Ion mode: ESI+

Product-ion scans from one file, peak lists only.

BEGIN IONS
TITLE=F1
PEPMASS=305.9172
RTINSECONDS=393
51.9153 1
107.9662 1
122.0968 1
140.1068 2
179.0131 4
184.8882 1
194.0004 7
217.0772 1
281.7994 1
305.9172 100
END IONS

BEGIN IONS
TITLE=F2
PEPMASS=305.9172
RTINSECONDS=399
82.0650 1
140.1068 6
151.0181 4
179.0129 21
194.0001 30
276.0637 1
305.9172 100
END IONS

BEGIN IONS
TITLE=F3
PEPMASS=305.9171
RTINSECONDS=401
122.0959 2
140.1065 8
151.0181 5
179.0130 23
193.9999 30
305.9173 100
END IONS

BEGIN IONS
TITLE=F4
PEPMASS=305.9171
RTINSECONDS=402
80.9474 1
140.1067 1
179.0126 4
194.0000 6
217.0886 3
305.9171 100
END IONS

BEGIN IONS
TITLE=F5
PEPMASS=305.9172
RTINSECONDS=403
51.9947 1
80.9476 1
107.9661 1
126.9792 1
140.1068 3
150.9341 1
169.0207 1
179.0125 3
193.9999 7
217.0801 4
224.8219 1
277.3134 1
305.9172 100
END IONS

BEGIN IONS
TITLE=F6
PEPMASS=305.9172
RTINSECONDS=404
80.9476 2
140.1066 8
151.0180 4
179.0129 20
194.0000 32
305.9172 100
END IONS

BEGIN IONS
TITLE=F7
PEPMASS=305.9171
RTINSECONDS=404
72.9362 1
92.0604 1
140.1071 3
179.0130 3
184.8888 1
194.0006 6
217.0916 3
248.0485 1
298.0479 1
305.9171 100
END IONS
